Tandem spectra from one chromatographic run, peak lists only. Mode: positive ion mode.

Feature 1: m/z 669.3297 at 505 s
{669.3310, 34} {613.2681, 82} {557.2059, 51} {501.1443, 3} {383.1979, 3} {369.1823, 100} {313.1197, 32} {283.1090, 12} {245.0935, 8} {227.0465, 4} {189.0309, 4} {181.0259, 20}

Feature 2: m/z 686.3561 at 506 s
{668.4359, 39} {652.1191, 20} {539.9189, 18} {401.2012, 20} {380.7020, 16} {344.6651, 17} {333.0865, 16} {310.8447, 15} {288.8714, 17} {255.2309, 38} {208.9438, 15} {184.0733, 100}

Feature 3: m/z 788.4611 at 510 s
{701.3589, 13} {401.2088, 100} {371.1987, 4} {245.0937, 14} {241.0628, 9} {189.0311, 4}

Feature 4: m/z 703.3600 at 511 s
{403.2145, 38} {402.2120, 100} {401.2091, 69} {247.0991, 5} {246.0971, 26} {245.0939, 48} {243.0677, 3} {242.0661, 15} {241.0627, 27} {190.0346, 7} {189.0313, 21}

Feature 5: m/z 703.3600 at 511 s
{646.2796, 7} {403.1338, 17} {402.1973, 100} {401.2854, 76} {245.0663, 4} {189.0121, 3}

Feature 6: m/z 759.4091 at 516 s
{701.3575, 16} {401.2083, 100} {245.0935, 17} {241.0615, 10} {189.0310, 4}

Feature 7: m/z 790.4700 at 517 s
{773.5272, 3} {703.3307, 100} {702.3696, 53} {701.3321, 23}

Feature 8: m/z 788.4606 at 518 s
{701.3557, 16} {401.2085, 100} {301.1570, 3} {245.0930, 19} {241.0623, 11} {233.9960, 3} {189.0265, 3} {184.0757, 3} {133.9743, 3}

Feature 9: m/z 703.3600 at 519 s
{403.2143, 50} {402.2117, 100} {401.2088, 66} {301.1559, 3} {247.0990, 7} {246.0970, 28} {245.0937, 47} {243.0672, 4} {242.0658, 17} {241.0624, 27} {190.0345, 8} {189.0311, 20}

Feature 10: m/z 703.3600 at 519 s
{647.2532, 5} {646.2714, 6} {403.1725, 41} {402.1903, 100} {401.2258, 66} {245.0700, 4}

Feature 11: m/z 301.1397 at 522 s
{301.1428, 100} {240.2321, 3}

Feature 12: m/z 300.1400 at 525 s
{283.1506, 98} {282.1860, 100} {270.1755, 9} {268.2981, 47} {264.3017, 29} {254.8514, 9} {247.2310, 15} {240.0968, 23} {236.0919, 9} {226.1477, 39} {185.9763, 9} {133.0458, 15} {111.9069, 10} {108.0494, 18}

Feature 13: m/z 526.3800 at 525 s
{526.3795, 11} {508.3651, 5} {186.0776, 28} {185.0768, 40} {184.0732, 100} {104.1067, 5}

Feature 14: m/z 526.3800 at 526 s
{509.3607, 4} {508.2829, 100} {507.3198, 23} {506.2734, 4} {185.9679, 25} {184.9678, 36} {184.0005, 85}

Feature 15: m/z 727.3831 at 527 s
{709.4939, 5} {669.3510, 100} {668.5952, 4} {607.5061, 3} {524.3033, 4} {471.1983, 4} {367.1957, 5} {184.0402, 3}

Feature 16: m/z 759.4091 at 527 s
{701.3594, 15} {401.2085, 100} {371.1995, 4} {245.0926, 14} {241.0620, 11} {189.0311, 4} {184.0733, 12}

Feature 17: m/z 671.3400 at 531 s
{671.3379, 59} {615.2747, 100} {614.2719, 62} {559.2116, 46} {558.2099, 40} {557.2075, 9} {371.1881, 47} {370.1855, 78} {369.1824, 52} {315.1259, 9} {314.1233, 23} {313.1198, 19} {283.1089, 10} {181.0260, 21}

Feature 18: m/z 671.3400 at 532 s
{615.1891, 100} {614.2921, 97} {613.4247, 15} {559.1500, 7} {558.1730, 7} {371.1259, 4} {370.1257, 7} {369.1447, 5}

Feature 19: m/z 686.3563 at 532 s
{669.3640, 100} {656.4277, 6} {654.7661, 5} {644.1503, 6} {642.3611, 6} {638.1786, 7} {627.3501, 14} {626.1954, 9} {609.3065, 6} {558.2857, 6} {552.6227, 6} {546.4706, 9} {372.1513, 9} {355.0312, 6}

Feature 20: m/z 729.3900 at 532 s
{714.6143, 4} {711.5934, 6} {683.2700, 4} {680.4959, 5} {671.3476, 21} {670.3804, 100} {669.4535, 21} {644.3681, 7} {614.2921, 9} {613.2643, 6} {459.1885, 4}

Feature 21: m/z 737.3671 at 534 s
{669.3305, 48} {613.2681, 100} {557.2062, 64} {546.2632, 5} {501.1469, 6} {383.1977, 5} {369.1824, 85} {353.1924, 3} {313.1191, 32} {293.0864, 3} {283.1081, 17} {245.0934, 5} {184.0723, 6} {181.0257, 12}

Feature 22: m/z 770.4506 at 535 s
{677.2665, 4} {102.1274, 100}

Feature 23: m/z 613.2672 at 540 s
{613.2678, 41} {557.2054, 85} {501.1433, 8} {369.1821, 29} {313.1195, 100} {297.1244, 3} {283.1088, 13} {245.0934, 9} {227.0465, 6} {195.0413, 3} {189.0309, 5} {181.0259, 9}

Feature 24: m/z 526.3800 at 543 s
{526.3767, 27} {508.3662, 11} {507.3640, 4} {186.0775, 23} {185.0768, 35} {184.0732, 100} {105.1100, 12} {104.1068, 41}

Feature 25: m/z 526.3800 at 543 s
{508.2910, 47} {507.3530, 100} {506.6598, 4} {185.0200, 8} {184.0249, 26}

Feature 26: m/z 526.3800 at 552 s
{526.3765, 34} {508.3656, 14} {186.0775, 28} {185.0767, 41} {184.0731, 100} {105.1099, 16} {104.1067, 47}

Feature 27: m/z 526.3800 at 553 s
{508.3279, 100} {507.3825, 13} {506.3194, 4} {186.0144, 5} {185.0351, 7} {184.0020, 17}

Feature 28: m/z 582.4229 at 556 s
{573.2836, 5} {565.3739, 72} {564.3867, 36} {548.2892, 5} {527.2062, 6} {526.1890, 50} {525.2718, 6} {524.2928, 100} {523.3504, 6} {522.4158, 8} {497.1800, 5} {354.2510, 12} {353.1547, 5} {283.1842, 23}

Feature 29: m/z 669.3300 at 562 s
{669.3299, 19} {613.2684, 62} {557.2064, 55} {501.1432, 4} {385.2138, 6} {369.1843, 25} {363.1719, 15} {313.1200, 7} {307.1094, 4} {245.0940, 5} {195.0418, 100} {181.0262, 4} {165.0311, 7}

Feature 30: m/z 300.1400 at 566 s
{283.1928, 100} {281.3331, 13} {272.0310, 6} {269.2637, 10} {265.2091, 10} {255.8449, 7} {242.1550, 9} {240.1147, 7} {212.1595, 13} {200.1507, 7} {166.9342, 6} {123.0644, 8} {94.9656, 31} {83.0601, 8}

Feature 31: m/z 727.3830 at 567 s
{710.3881, 3} {709.4265, 6} {695.4411, 8} {693.5045, 15} {678.4324, 14} {677.5892, 4} {669.2263, 100} {666.8254, 4}

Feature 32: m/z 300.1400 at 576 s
{283.1714, 100} {282.2578, 55} {268.3010, 5} {265.2704, 8} {263.9393, 10} {261.0031, 6} {245.0994, 7} {229.1740, 11} {223.1422, 7} {215.0702, 8} {200.0760, 11} {184.9358, 8} {153.0875, 5} {126.0892, 8}

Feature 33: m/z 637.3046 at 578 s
{628.9476, 4} {619.2534, 5} {581.2017, 100} {525.1443, 20} {469.0962, 11} {449.1123, 5} {413.0536, 6} {393.0501, 39} {363.2267, 3} {337.0326, 16} {306.9459, 5} {184.0577, 7}

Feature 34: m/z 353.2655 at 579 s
{335.2341, 100} {317.2737, 38} {309.3362, 17} {295.1996, 12} {293.2694, 32} {275.3012, 12} {265.1027, 26} {230.1538, 74} {193.1045, 36} {191.1321, 23} {165.1167, 23} {151.1648, 41} {137.0026, 22} {123.1022, 29}

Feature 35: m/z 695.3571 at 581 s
{678.4628, 56} {677.4814, 100} {663.2770, 20} {647.5471, 21} {637.4400, 95} {636.3729, 18} {635.4509, 39} {613.2627, 22} {610.1461, 36} {597.3990, 27} {559.2690, 37} {509.3137, 27} {457.1506, 27} {453.3266, 32}

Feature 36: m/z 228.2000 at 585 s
{211.1096, 100} {210.1567, 17} {193.1017, 92} {175.1081, 40} {151.0488, 3}

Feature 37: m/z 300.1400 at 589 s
{287.2520, 8} {283.2378, 100} {282.2745, 39} {264.1789, 15} {254.2041, 18} {242.0919, 6} {240.1631, 9} {237.1714, 9} {203.0062, 12} {192.1312, 5} {168.0520, 10} {99.1052, 9} {93.0603, 8} {72.9621, 10}

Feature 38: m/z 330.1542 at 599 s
{313.3073, 53} {312.1740, 39} {308.8414, 6} {295.2593, 6} {289.3087, 6} {272.2932, 19} {269.3080, 11} {268.2678, 40} {267.1380, 9} {255.1423, 6} {245.0329, 7} {207.1054, 100} {186.1590, 25} {136.9790, 10}

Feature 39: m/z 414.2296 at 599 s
{414.2307, 100} {328.8338, 3} {302.1444, 1} {301.1405, 5} {189.0155, 1} {171.0050, 1}

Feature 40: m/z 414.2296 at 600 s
{406.0293, 14} {405.1809, 17} {397.2128, 100} {396.2177, 77} {395.3623, 25} {379.2265, 13} {378.2320, 18} {357.1906, 48} {355.2080, 23} {354.0926, 12} {329.0163, 31} {302.1114, 39} {301.0219, 89} {223.0895, 17}

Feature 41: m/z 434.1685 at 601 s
{417.0763, 20} {416.4673, 6} {385.0591, 100} {237.0439, 28}

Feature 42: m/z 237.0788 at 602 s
{209.2196, 4} {205.1593, 11} {181.1919, 5} {179.1197, 15} {177.0030, 17} {162.0683, 3} {139.0612, 8} {137.1579, 8} {134.9158, 3} {133.1641, 5} {122.9895, 5} {109.0929, 4} {104.1113, 100}

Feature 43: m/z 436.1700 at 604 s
{418.9548, 27} {417.4717, 3} {387.0788, 100} {239.0768, 14} {238.1509, 6} {237.0895, 11}

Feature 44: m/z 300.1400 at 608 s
{283.2032, 100} {282.2494, 47} {272.1737, 8} {266.0872, 14} {264.1753, 14} {258.8549, 22} {257.1254, 20} {240.1626, 33} {211.1117, 9} {200.0369, 12} {156.1216, 21} {142.9803, 15} {128.0865, 9} {114.8613, 8}

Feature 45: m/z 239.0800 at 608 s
{221.0799, 100} {211.1886, 15} {203.1145, 16} {193.0407, 18} {180.9441, 22} {179.2297, 12} {177.0770, 16} {165.1092, 11} {159.1807, 11} {151.1883, 18} {133.0107, 64} {123.0488, 13} {115.0575, 11} {89.0368, 18}

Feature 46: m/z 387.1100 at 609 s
{306.8515, 5} {301.0587, 20} {300.0621, 4} {299.0408, 6} {283.0483, 28} {282.0533, 4} {281.0509, 7} {183.0678, 8} {181.0711, 17} {165.0569, 55} {164.0600, 14} {163.0604, 100} {151.0417, 4} {149.0451, 11}

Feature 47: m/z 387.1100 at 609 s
{369.3594, 6} {351.1207, 3} {283.1548, 6} {255.2386, 3} {183.0448, 3} {181.1675, 4} {165.0240, 64} {164.0058, 33} {162.9916, 100}

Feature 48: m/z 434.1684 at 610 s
{417.0703, 19} {416.4190, 8} {385.0093, 100} {237.0268, 31}

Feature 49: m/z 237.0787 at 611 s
{219.2296, 100} {194.9760, 8} {191.2067, 25} {187.1514, 8} {181.0968, 4} {177.0775, 7} {172.9190, 4} {172.1378, 6} {167.1058, 4} {163.2052, 9} {135.0838, 7} {105.0942, 14} {104.0021, 31} {99.0147, 5}

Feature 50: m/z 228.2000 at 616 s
{211.1578, 96} {210.2432, 20} {193.1465, 100} {175.1134, 41} {151.0406, 3} {109.0520, 4} {97.0577, 3}

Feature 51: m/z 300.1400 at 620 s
{283.1776, 100} {282.1313, 77} {277.1877, 18} {264.3156, 16} {259.1477, 17} {254.3006, 15} {242.1855, 21} {241.1861, 42} {240.1936, 38} {207.2615, 12} {194.2296, 23} {151.9048, 36} {108.0307, 17} {80.9308, 12}

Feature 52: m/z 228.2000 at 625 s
{212.0522, 3} {211.1741, 80} {210.2279, 24} {193.1815, 100} {186.1321, 3} {175.1764, 39} {170.2195, 6} {133.1642, 3}

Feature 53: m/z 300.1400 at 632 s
{283.0877, 100} {282.1682, 87} {272.1064, 17} {265.1927, 27} {237.1090, 13} {212.0750, 39} {206.1357, 14} {184.1777, 14} {177.0050, 19} {169.0211, 51} {167.9165, 20} {153.0803, 33} {152.0521, 34} {98.0301, 21}

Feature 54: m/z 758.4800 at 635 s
{741.4916, 5} {740.4802, 10} {700.9333, 7} {699.4694, 100} {698.1755, 6} {673.3786, 5} {575.4185, 6} {505.2541, 9} {503.1568, 9} {429.0963, 4} {374.2495, 3} {281.1050, 6} {184.0818, 5}

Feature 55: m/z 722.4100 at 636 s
{722.4087, 95} {705.4425, 34} {704.5880, 10} {703.8341, 4} {679.8368, 4} {664.5513, 10} {663.4150, 5} {662.1855, 14} {659.3405, 4} {637.3542, 11} {624.3839, 5} {533.3143, 26} {532.2418, 100} {183.9991, 4}

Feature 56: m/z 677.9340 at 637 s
{661.3668, 20} {660.5867, 7} {659.5100, 10} {619.4335, 4} {617.4479, 7} {593.1551, 8} {592.3369, 5} {376.3885, 8} {359.3558, 8} {358.3629, 100} {357.4037, 6} {183.9721, 38}

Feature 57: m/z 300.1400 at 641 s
{283.3316, 82} {282.1358, 100} {272.3145, 16} {265.1958, 16} {259.0958, 9} {257.0432, 8} {254.2564, 12} {242.2307, 5} {240.0535, 29} {226.0348, 19} {216.0430, 7} {201.2352, 15} {199.0106, 7} {99.0389, 10}

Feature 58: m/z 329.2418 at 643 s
{311.1395, 100} {283.1663, 28} {271.1774, 14} {269.0708, 40} {268.2659, 89} {255.1165, 81} {252.8742, 27} {239.1681, 17} {197.1132, 30} {187.1582, 21} {185.9657, 29} {183.0556, 28} {145.1270, 19} {136.9261, 31}

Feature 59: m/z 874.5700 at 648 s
{857.4841, 18} {856.5874, 49} {855.7451, 21} {838.2376, 24} {836.8087, 15} {817.2997, 16} {816.4951, 36} {815.5701, 23} {814.5573, 15} {790.3817, 37} {789.2777, 100} {784.4168, 14} {753.5078, 14} {590.0876, 18}

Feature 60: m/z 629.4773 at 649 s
{612.3620, 28} {611.4550, 100} {610.4146, 23} {597.4464, 20} {594.0579, 12} {570.2968, 14} {569.2482, 21} {545.2070, 25} {544.0136, 40} {499.2791, 18} {351.2777, 45} {337.1718, 30} {323.2510, 15} {295.0460, 12}

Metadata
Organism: Homo sapiens
Acquired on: LTQ Velos ETD
Preparation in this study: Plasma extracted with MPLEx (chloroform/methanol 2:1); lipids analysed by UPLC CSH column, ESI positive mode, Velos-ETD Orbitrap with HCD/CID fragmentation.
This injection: clinical group: undiagnosed disease network participant (proband or relative); material: blood plasma; method: LC-MS/MS lipidomics, positive mode
Study: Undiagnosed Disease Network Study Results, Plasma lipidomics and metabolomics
